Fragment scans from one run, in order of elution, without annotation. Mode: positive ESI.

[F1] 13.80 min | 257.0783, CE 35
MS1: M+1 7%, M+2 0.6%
strong (>30%): 124.9186

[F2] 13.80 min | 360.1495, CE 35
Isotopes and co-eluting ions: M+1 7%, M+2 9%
strong (>30%): 324.8974
medium (5-30%): 159.0504 230.2878 252.9219 274.2194 276.8258 279.8359 302.0438 307.0974 314.1122 315.3002 316.2134 343.3710 350.7301 351.3927

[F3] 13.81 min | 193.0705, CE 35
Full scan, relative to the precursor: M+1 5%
strong (>30%): 146.9572
medium (5-30%): 128.9547 145.0138 164.9802 174.9478
weak (<5%): 60.9144 62.0093 84.9837 85.9645 86.9379 100.9263 101.9737 157.0206

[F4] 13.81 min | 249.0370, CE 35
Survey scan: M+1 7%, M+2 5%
strong (>30%): 203.1544 213.0977 230.1495 231.0531
medium (5-30%): 128.9027 131.0592 132.9560 149.0647 166.9773 172.8475 175.1501 185.1845 205.0910 207.0293 210.0695 221.1608
weak (<5%): 176.0826 234.2797

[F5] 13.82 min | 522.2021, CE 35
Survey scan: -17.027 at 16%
strong (>30%): 306.0668 343.0531 359.3526 461.8114 503.9152

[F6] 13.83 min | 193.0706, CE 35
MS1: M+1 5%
strong (>30%): 146.9056
medium (5-30%): 128.9255 145.0560 164.9645 175.0765
weak (<5%): 60.9437 61.9995 84.9657 85.9525 86.9495 100.9192 101.9729 128.1431 156.9453

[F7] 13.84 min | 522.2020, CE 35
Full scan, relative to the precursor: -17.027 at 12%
strong (>30%): 247.0640 303.0750 320.9427 504.2839
medium (5-30%): 285.0480 324.3234 390.1791 392.3157 513.3923

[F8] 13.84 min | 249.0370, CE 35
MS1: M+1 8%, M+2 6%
strong (>30%): 213.1135 230.1167 231.1467
medium (5-30%): 112.9660 114.9186 130.9994 149.0773 159.1152 185.0572 202.9839 233.1812 239.8457
weak (<5%): 85.0490 100.9928 117.9239 150.0766 173.2096 176.0567 184.0699 205.8291 218.8228

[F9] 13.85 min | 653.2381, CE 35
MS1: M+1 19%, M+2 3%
strong (>30%): 324.9880 327.0099 342.9177 437.2305 473.0914 481.6607 491.0381 507.0654 518.8195 533.1572 619.0948 620.2343 635.3646
medium (5-30%): 288.7363 309.9773 310.8682 348.3070 349.2631 356.3125 503.4581 519.4692 521.2731

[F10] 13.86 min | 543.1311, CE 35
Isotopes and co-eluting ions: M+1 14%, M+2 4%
strong (>30%): 381.1113
medium (5-30%): 382.1388
weak (<5%): 363.1639 413.1152

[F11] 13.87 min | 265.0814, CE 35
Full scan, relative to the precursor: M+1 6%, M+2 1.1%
strong (>30%): 246.9569
medium (5-30%): 229.0076
weak (<5%): 130.9201 135.0611 149.0320 219.1659

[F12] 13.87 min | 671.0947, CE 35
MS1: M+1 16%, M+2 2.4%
strong (>30%): 529.1210 546.2896 547.0696
medium (5-30%): 237.1683 528.1473
weak (<5%): 236.1663 433.1799 530.0679 548.1558

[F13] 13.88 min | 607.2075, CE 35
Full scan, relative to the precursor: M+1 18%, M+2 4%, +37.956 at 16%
strong (>30%): 360.2763 445.1348 588.7708 589.4473
medium (5-30%): 217.2255 237.1051 247.0800 326.7665 349.0912 361.2863 396.8070 417.3347 421.3655 427.0618 435.0594 457.2767 474.1799 474.9633 476.0815 477.5125 507.7126 541.1115

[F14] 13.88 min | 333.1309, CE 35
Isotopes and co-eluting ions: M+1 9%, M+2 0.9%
strong (>30%): 315.1600
medium (5-30%): 152.9983 171.1366
weak (<5%): 109.0852 137.0087 159.0898

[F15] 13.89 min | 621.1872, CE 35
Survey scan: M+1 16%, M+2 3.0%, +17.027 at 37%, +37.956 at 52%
strong (>30%): 359.0817 360.1142 361.2327 489.0672 490.1793 491.2130
medium (5-30%): 322.9230 473.2933 601.5060 602.2941 603.3434
weak (<5%): 263.1024 298.9002 413.1393 414.1590 415.1431 455.1223 471.4147 472.2502 505.5141 544.3035 545.2094

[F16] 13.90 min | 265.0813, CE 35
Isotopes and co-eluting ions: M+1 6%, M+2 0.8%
strong (>30%): 228.9753 246.9719
weak (<5%): 131.0578 135.0316 148.9681 219.1512

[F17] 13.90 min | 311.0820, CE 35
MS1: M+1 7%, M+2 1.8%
strong (>30%): 180.9807
medium (5-30%): 131.0266 162.9196 180.0039 235.0139 293.1032 301.2272
weak (<5%): 116.9137 144.9601 234.1758 245.1312 247.0995 272.2043 275.1564 278.1680

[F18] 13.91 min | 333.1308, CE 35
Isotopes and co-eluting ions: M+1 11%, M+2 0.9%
strong (>30%): 315.1286
medium (5-30%): 152.9883 170.9998
weak (<5%): 108.9977 136.8926 159.0208

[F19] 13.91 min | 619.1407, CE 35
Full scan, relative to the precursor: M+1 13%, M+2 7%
strong (>30%): 359.1468 489.1640
medium (5-30%): 358.1682 488.1859 600.2510 601.2512
weak (<5%): 413.1757 470.3820 471.2147 543.2355

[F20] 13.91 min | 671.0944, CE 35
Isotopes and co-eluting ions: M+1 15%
strong (>30%): 529.1182 547.0367
medium (5-30%): 237.0739 528.2568 546.0842
weak (<5%): 236.1036 433.1953 530.2443 547.9421

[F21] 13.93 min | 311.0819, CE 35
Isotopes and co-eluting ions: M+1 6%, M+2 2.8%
strong (>30%): 180.9614
medium (5-30%): 130.9823 162.9978 180.1591 235.1028 293.1898 301.2237
weak (<5%): 116.9662 145.0214 234.2396 245.0041 272.2788 275.1605 278.1785 292.0785

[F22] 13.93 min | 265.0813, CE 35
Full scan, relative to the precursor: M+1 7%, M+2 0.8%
strong (>30%): 228.9841 246.9518
weak (<5%): 131.0282 135.0462 149.0561 219.0649

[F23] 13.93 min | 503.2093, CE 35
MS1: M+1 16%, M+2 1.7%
strong (>30%): 310.3664 311.1635 320.9759 338.9061 485.2264
medium (5-30%): 162.9805 204.9416 239.0589 242.9863 281.2301 299.2098 302.0576 340.9572 373.1044 457.0609
weak (<5%): 222.7675 247.1207 327.1826 359.2125 367.0929 371.1721 437.1761

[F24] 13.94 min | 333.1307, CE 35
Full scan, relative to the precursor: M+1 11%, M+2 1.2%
strong (>30%): 315.1140
medium (5-30%): 153.1035 171.0264
weak (<5%): 109.0652 136.9565 159.0495

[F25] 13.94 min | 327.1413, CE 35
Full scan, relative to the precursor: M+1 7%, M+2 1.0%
strong (>30%): 118.9653 309.1657
medium (5-30%): 117.0233 148.8867 170.7937 195.0361 213.0666 214.9671 225.0544 229.2115 232.9918 237.1278 251.1841 270.2083 281.0581 291.0922 298.7955
weak (<5%): 144.9012 211.1184 230.0203 266.2150 268.9786

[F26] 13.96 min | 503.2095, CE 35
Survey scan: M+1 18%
strong (>30%): 310.8643 320.8577 339.0328
medium (5-30%): 159.0817 205.2005 239.2184 243.0247 249.1489 257.0945 299.1819 303.1890 320.2276 323.3744 327.1824 355.0447 366.4317 369.2235 373.1357 441.5370 457.1380 484.3261 485.3243

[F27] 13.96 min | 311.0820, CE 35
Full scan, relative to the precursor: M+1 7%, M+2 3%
strong (>30%): 180.9819
medium (5-30%): 131.0445 162.9962 180.1541 234.9917 293.0994 301.2166
weak (<5%): 116.9919 144.9714 245.0457 247.0424 272.1992 275.1398 278.2024 292.1030

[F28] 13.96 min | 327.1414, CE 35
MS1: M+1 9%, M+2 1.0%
strong (>30%): 118.9865 309.1740
medium (5-30%): 183.0132 233.1407 265.1445 269.2128 270.1811 281.1021 291.1417 308.0959 317.6964
weak (<5%): 96.9180 131.0395 144.9295 146.9310 179.1461 205.0751 212.9994 214.9956 229.2187 267.1777 283.1553

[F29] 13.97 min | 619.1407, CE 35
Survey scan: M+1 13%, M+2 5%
strong (>30%): 359.1571 489.1763
medium (5-30%): 358.0964 488.1674 600.3111 601.2341
weak (<5%): 413.2659 471.2852 543.2853

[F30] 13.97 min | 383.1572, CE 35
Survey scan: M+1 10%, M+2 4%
strong (>30%): 253.0983 265.1507 365.1909
medium (5-30%): 131.0218 217.1490 235.1071 251.1165 261.1216 293.0372 295.2122 321.1929 337.1266 347.2761 374.4535
weak (<5%): 149.0777 170.8564 221.2274 245.1781 259.0824 297.3142 317.8239 376.2311

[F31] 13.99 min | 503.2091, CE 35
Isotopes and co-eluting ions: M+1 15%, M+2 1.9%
strong (>30%): 299.2832 317.3880 335.1417 339.0587 407.1454 485.3534
medium (5-30%): 165.1875 257.2531 284.6986 321.0682 355.0497 383.3135 387.1442 456.9367

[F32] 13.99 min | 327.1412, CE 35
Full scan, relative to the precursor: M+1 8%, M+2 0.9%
strong (>30%): 119.0032
medium (5-30%): 96.9013 183.0671 212.8358 270.3246 309.1023
weak (<5%): 130.8963 144.9740 148.9905 152.8799 194.9347 197.1755 204.9778 215.0504 225.0807 229.0879 251.0792 264.9293 269.3058 281.2697 283.1223 291.0609

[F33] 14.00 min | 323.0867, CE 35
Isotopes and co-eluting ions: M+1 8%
strong (>30%): 304.9902
medium (5-30%): 193.1237 287.0120
weak (<5%): 118.9878 149.0395 180.9777 261.1163 277.0630

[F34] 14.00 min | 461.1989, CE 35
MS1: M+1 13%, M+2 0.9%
strong (>30%): 247.1653 281.0019 299.0856 361.2665 442.9848
medium (5-30%): 327.0941 329.3568 343.0220 349.2222 353.3553 401.3600

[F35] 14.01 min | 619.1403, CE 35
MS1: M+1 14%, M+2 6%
strong (>30%): 359.1228 489.1707
medium (5-30%): 358.3762 471.2031 488.3199 601.2626
weak (<5%): 413.2517 543.2275 600.2114

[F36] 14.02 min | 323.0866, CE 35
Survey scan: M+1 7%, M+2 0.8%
strong (>30%): 305.0036
medium (5-30%): 193.1238 277.0555 287.0203
weak (<5%): 118.9813 149.1042 261.0240

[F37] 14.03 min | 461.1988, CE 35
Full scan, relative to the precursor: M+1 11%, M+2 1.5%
strong (>30%): 247.2169 299.0097 443.1957
medium (5-30%): 215.0484 289.1115 311.3277 325.0612 338.9238 363.0848 371.2233 394.8717 401.0500 417.4109 425.1827

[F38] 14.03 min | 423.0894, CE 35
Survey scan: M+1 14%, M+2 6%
strong (>30%): 247.0322
medium (5-30%): 404.3195 405.1636
weak (<5%): 131.1055 207.0840 215.0307 261.1074 275.0746 288.9812 291.2063 321.0325 323.2046 343.0520 377.1830 387.2632

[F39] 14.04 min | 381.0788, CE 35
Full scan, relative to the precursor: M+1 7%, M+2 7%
strong (>30%): 200.9632 219.0473 345.1779 363.1429
medium (5-30%): 161.0435 179.0929 233.2466 250.1772 251.1270 265.1347 293.1113 337.2004 344.4265 358.0849 362.1490
weak (<5%): 261.1098 306.2217 307.2242 314.3284 330.3862 336.0222 348.8127

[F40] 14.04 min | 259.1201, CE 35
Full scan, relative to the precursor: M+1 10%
strong (>30%): 156.9342
medium (5-30%): 98.9663 100.9791 114.9791 212.9938 241.0323
weak (<5%): 87.0077 113.0368 126.9957 129.0936 145.0724 187.0977 215.1438 231.1459

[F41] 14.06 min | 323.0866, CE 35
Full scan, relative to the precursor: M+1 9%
strong (>30%): 304.9686
medium (5-30%): 118.9916 277.0360 286.9746
weak (<5%): 130.9935 149.0754 193.0645 261.0894

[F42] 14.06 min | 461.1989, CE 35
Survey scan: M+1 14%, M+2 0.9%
strong (>30%): 247.1734 289.0714 298.8654 331.1861 346.3439 443.0656 443.6708
medium (5-30%): 214.9737 251.1612 267.1252 313.2515 383.3117

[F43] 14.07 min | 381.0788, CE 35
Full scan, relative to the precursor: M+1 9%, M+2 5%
strong (>30%): 201.0086 219.0565 345.2042 363.1515
medium (5-30%): 233.2251 265.0356 290.9457 293.2439 314.0394 319.1305 362.1663
weak (<5%): 131.0174 161.0924 193.1860 207.1097 250.0725 251.1848 282.7098 300.0374 335.0775 358.0141 372.0574

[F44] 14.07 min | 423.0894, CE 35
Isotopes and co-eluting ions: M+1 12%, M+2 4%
strong (>30%): 246.9796
medium (5-30%): 207.0517 405.1039
weak (<5%): 131.0752 191.0629 259.1849 261.0553 274.2653 275.0609 288.9462 290.1120 291.1839 292.9754 306.2277 343.1772 377.3236 379.0243 387.0954

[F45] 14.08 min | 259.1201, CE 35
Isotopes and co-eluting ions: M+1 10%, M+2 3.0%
strong (>30%): 156.9473
medium (5-30%): 98.9881 100.9492 114.8748 213.0178 241.0346
weak (<5%): 86.9377 113.0016 126.9523 128.9602 145.0602 215.1869 231.1435

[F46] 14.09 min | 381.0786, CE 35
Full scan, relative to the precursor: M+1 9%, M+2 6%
strong (>30%): 200.9966 219.0273 363.0126
medium (5-30%): 130.9353 207.1145 233.1353 251.1978 261.0645 265.2014 344.9888 362.1840
weak (<5%): 178.8822 209.0423 217.0558 246.2232 246.9902 250.1992 291.0262 293.1596 318.9692 320.7445 337.3255

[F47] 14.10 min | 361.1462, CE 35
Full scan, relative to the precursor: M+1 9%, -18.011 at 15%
strong (>30%): 187.0234 231.2150 343.1941
medium (5-30%): 168.9770 171.0236 189.0877 199.0408 269.0587 301.0673 315.1743 324.3820 325.0605
weak (<5%): 143.0555 181.0771 226.8246 245.2532 254.9320 283.2637 288.7746 306.8304 326.1116 343.8972

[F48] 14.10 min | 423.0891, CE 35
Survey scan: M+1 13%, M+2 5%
strong (>30%): 247.0572
medium (5-30%): 291.1893 387.2401 405.2065
weak (<5%): 130.9989 176.9412 188.9178 207.1378 215.2421 217.1740 237.2176 261.1424 289.1118 292.9815 301.2165 307.1550 323.1849 332.9440 343.0619 379.1319 386.1420 414.3488

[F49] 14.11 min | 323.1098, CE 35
strong (>30%): 304.9760
medium (5-30%): 118.9511 193.0831 277.0240 287.0388
weak (<5%): 131.0049 148.9841 181.0733 233.1007 261.0487

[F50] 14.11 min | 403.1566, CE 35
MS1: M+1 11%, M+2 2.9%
strong (>30%): 320.9392 338.8510
medium (5-30%): 240.9993 339.8854 385.0601
weak (<5%): 131.0136 162.9835 208.8001 210.9872 214.8846 244.9984 255.0616 303.1641 311.0446 313.3165 314.2781 315.1427 320.2314 322.0063 327.1088 367.1312

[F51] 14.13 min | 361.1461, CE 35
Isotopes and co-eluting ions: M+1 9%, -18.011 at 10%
strong (>30%): 187.0249 199.1265 231.2088 343.0679
medium (5-30%): 168.8489 171.0262 189.0644 269.0651 288.9571 301.1611 324.3369 325.0146
weak (<5%): 143.0422 153.0585 181.0160 271.2487 277.1496 283.3274 306.8941 315.1509 325.8914 341.2289

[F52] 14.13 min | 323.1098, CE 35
strong (>30%): 304.9749
medium (5-30%): 119.0446 193.1257 277.1177 287.0151
weak (<5%): 149.0853 181.1068 207.1422 233.1156 261.0200

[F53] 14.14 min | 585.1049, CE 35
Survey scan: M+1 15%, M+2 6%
strong (>30%): 381.1643 405.0659 567.3034
medium (5-30%): 292.7356 302.0949 332.8099 377.0492 385.3185 393.2773 409.1182 413.7749 419.2211 423.2971 437.2971 443.4603 455.4313 464.9112 480.3047 493.0737 525.4308 548.6341 566.5693

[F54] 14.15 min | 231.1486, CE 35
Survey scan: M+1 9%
strong (>30%): 142.9787
medium (5-30%): 70.8827 124.9204 170.9553
weak (<5%): 114.9955 127.0331 213.1473

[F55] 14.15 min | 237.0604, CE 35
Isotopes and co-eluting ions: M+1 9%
strong (>30%): 191.0591 219.1287
medium (5-30%): 148.9948 166.0415 177.0187 180.0643 181.0146 183.0098 193.1543 195.1469 201.1653 204.8296 207.1986 208.9326
weak (<5%): 85.0509 106.8676 112.9901 131.1559 160.8117 168.9127 173.0422 194.0417

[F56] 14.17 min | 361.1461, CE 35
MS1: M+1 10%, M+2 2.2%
strong (>30%): 186.9855 231.2217 324.9712 343.1895
medium (5-30%): 168.9200 199.0055 269.0596 288.9338 301.1133 315.2533
weak (<5%): 143.0948 144.9905 152.9398 163.1402 170.9476 188.1638 189.0482 230.1406 270.9553 304.2912 306.9486 325.8274

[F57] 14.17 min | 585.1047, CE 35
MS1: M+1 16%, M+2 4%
strong (>30%): 381.1579 423.1554
medium (5-30%): 261.1223 265.1562 332.9579 404.1348 404.8978 439.1401 450.9235 455.1659 463.2368 487.0707 493.2310 505.1473 523.2526 549.0460 566.6898 567.3251
weak (<5%): 287.2801 320.8600 532.8746 565.0836

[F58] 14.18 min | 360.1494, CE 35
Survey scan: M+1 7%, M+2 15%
strong (>30%): 186.0174 314.0734 324.9681 342.3510 343.0709
medium (5-30%): 130.9897 135.9640 162.8565 168.0622 187.0477 198.0103 210.9913 229.9017 236.1564 272.2718 275.6985 279.0755 297.7900 301.2164 315.0184 335.9266 351.3568

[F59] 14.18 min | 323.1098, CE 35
strong (>30%): 304.9771
medium (5-30%): 118.9767 193.0388 276.9830 287.0055
weak (<5%): 149.1053 180.9992 207.1357 232.9888 261.0470

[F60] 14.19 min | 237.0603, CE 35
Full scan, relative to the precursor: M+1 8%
strong (>30%): 191.0417 204.9281 219.0249
medium (5-30%): 149.0164 166.0625 177.0729 178.9680 180.1520 183.0134 186.9837 192.9819 200.8615 209.2181
weak (<5%): 97.1002 144.8410 165.2073 173.1201 181.1156 188.9494 207.0975 216.1837 221.0813

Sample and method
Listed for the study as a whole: Petroselinum crispum, blank sample
Instrument: LTQ-FT (Thermo Fisher Scientific)
This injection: cultivar: Paramount; organism: Petroselinum crispum; tissue: root; treatment: cultivation shelf grown, 15N labeled
Project: LC-MS analysis of parsley
